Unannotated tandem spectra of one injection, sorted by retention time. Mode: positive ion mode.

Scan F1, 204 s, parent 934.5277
peak_mz,int
86.0963,14
104.1058,1
125.0000,11
184.0739,100
185.0773,6
186.0783,1
240.0999,1
580.3566,1
934.5276,1

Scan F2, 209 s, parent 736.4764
peak_mz,int
79.0554,1
81.0336,2
86.0964,28
91.0534,1
98.9855,3
104.1073,2
125.0000,20
137.0602,1
184.0744,100
185.0783,6
186.0782,1

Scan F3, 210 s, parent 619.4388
peak_mz,int
81.0331,4
81.0705,5
86.0965,40
87.0993,3
89.0595,2
95.0468,2
95.0858,2
98.9850,3
104.1060,5
109.0665,1
111.0439,1
111.0808,1
125.0009,33
143.0088,2
184.0742,100
185.0777,12
211.0981,1
237.1133,1
310.3176,2
341.3091,2
477.3653,2
619.4399,59

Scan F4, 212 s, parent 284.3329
peak_mz,int
107.0861,10
109.1028,4
123.0178,11
143.0603,12
155.0597,11
167.9584,6
207.0095,8
284.3338,100

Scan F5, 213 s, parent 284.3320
peak_mz,int
79.0554,9
97.1012,8
100.0782,8
117.9801,7
123.0789,9
173.0414,5
179.0038,6
180.1024,8
182.1561,8
184.0718,10
212.1241,9
284.3315,100

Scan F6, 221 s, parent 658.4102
peak_mz,int
79.0535,2
81.0330,3
81.0705,2
85.1029,2
86.0970,34
89.0593,2
97.1031,2
104.1070,4
107.0492,2
117.0709,2
124.9997,31
129.1040,2
131.0860,2
133.0840,2
143.0152,2
147.1131,2
166.0639,2
177.1247,2
184.0748,100
185.0765,10
342.3127,2
503.4017,2

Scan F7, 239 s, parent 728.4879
peak_mz,int
81.0339,1
81.0702,2
86.0967,24
98.9841,1
104.1085,1
121.0673,1
125.0010,24
143.0111,1
184.0750,100
185.0785,3
186.0794,1
341.3140,1
728.4798,1

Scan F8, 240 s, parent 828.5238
peak_mz,int
79.0549,2
81.0703,2
86.0969,18
91.0540,2
95.0510,1
95.0847,1
98.9857,2
104.1077,2
105.0700,1
117.0710,1
125.0002,15
184.0746,100
185.0788,6

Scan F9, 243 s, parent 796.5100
peak_mz,int
79.0544,4
81.0694,3
86.0963,20
91.0549,2
95.0501,2
95.0868,2
98.9838,2
104.1084,2
105.0698,4
117.0699,2
119.0854,2
124.9998,15
131.0852,2
145.1014,2
184.0738,100
185.0777,6
186.0771,2
651.5319,3
652.5375,2
653.5496,4
654.5488,2
796.5079,3

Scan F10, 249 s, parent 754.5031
peak_mz,int
86.0964,25
87.1002,1
95.0854,1
98.9838,2
104.1079,3
125.0003,22
143.0108,2
184.0743,100
185.0781,5

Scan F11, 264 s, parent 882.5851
peak_mz,int
86.0966,20
87.1005,1
104.1080,2
125.0006,12
184.0747,100
185.0774,6
186.0783,1

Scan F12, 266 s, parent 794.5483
peak_mz,int
79.0542,3
81.0698,3
86.0963,22
87.0994,2
91.0546,3
93.0695,2
95.0857,3
98.9843,1
104.1066,2
105.0697,2
109.1005,1
119.0859,1
124.9999,18
143.0094,1
143.0856,1
184.0740,100
185.0768,9
186.0789,3
651.5342,3
652.5382,2
653.5487,2
654.5559,1

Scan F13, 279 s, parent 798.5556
peak_mz,int
79.0542,2
81.0697,2
86.0967,18
91.0544,2
93.0699,1
95.0859,2
98.9835,1
104.1070,2
105.0701,1
117.0705,1
125.0003,20
129.0706,1
131.0864,1
143.0116,1
145.1013,1
184.0745,100
185.0780,6
653.5513,2
654.5571,2
796.5526,1
798.5617,1

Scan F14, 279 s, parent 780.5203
peak_mz,int
79.0541,3
81.0699,3
86.0965,23
87.1003,1
91.0535,3
93.0695,2
95.0863,2
98.9844,2
104.1067,3
105.0700,1
117.0692,1
119.0858,1
125.0005,21
129.0710,1
131.0864,2
143.0110,1
184.0746,100
185.0782,4
266.2877,1
385.2692,1

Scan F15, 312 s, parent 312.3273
peak_mz,int
75.0659,6
82.0664,9
83.0848,11
84.0807,11
85.0830,4
108.0427,8
110.0584,8
112.1202,8
156.0870,9
182.9369,4
233.1072,4
245.1048,4
252.9459,3
271.1116,5
281.3157,5
310.3106,8
312.3301,100

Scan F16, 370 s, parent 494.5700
peak_mz,int
79.0532,3
82.0726,3
86.0983,2
91.0573,3
98.9847,2
184.0759,3
242.2852,2
255.2775,2
257.3089,3
268.2979,2
270.2989,3
270.3341,4
284.3311,1
320.3378,2
492.5573,31
493.0580,1
494.5723,100

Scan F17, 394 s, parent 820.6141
peak_mz,int
86.0967,21
87.0998,1
98.9846,2
104.1079,2
125.0007,15
184.0747,100
185.0783,6
818.6058,1
820.6176,1

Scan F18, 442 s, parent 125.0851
peak_mz,int
83.0597,27
84.0442,21
110.0863,21
125.0857,100

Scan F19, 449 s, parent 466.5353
peak_mz,int
125.0002,4
131.1390,3
137.0588,5
184.0783,6
228.2329,6
229.9551,2
239.1289,5
242.2881,4
296.3214,5
297.2952,6
298.3095,3
312.3239,3
322.3881,4
450.4984,4
451.4738,4
455.4115,4
462.4188,4
466.5396,100

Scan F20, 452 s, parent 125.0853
peak_mz,int
83.0609,68
84.0629,25
125.0839,100

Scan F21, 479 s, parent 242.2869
peak_mz,int
108.0654,11
121.0672,12
129.0486,11
147.0405,11
172.0989,9
201.1055,17
207.1290,9
223.1650,14
242.2863,100

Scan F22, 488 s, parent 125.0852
peak_mz,int
83.0609,100
84.0606,15
84.0834,11
107.0603,9
125.0850,19

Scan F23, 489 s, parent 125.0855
peak_mz,int
81.0553,25
83.0610,100
85.0863,19
97.0473,27

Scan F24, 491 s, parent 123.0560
peak_mz,int
80.0490,81
80.9387,8
83.0617,22
95.0558,8
96.0456,14
106.0268,10
123.0575,100

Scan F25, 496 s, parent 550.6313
peak_mz,int
83.0839,11
88.0772,16
95.0837,9
131.1273,5
135.1149,7
254.2866,7
268.3100,11
270.3179,7
281.9500,5
282.3108,7
284.2957,7
293.3211,6
296.3022,7
298.3131,6
306.3165,9
324.3265,12
464.5134,11
531.5654,5
547.0309,6
547.4041,5
548.5811,88
550.6268,100

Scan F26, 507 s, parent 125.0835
peak_mz,int
80.0460,33
81.0449,29
82.0653,36
83.0584,100
84.0556,69
85.0577,26
107.0593,45
125.0849,82

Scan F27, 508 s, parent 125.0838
peak_mz,int
80.0500,10
83.0598,100
84.0589,16
107.0603,20
125.0869,69

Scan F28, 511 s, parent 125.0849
peak_mz,int
83.0621,100
84.0556,15
116.9699,12
125.0852,78

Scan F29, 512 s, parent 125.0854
peak_mz,int
83.0608,82
96.0473,14
97.0753,11
125.0852,100

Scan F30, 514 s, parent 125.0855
peak_mz,int
79.0342,16
81.0517,21
83.0606,100
125.0828,70

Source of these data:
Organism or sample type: Mus musculus
MS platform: maXis
Preparation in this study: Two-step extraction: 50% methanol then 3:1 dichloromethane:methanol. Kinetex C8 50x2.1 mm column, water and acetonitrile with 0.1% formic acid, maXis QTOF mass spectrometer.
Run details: health: acute Trypanosoma cruzi infection (Chagas disease); material: heart tissue
Dataset: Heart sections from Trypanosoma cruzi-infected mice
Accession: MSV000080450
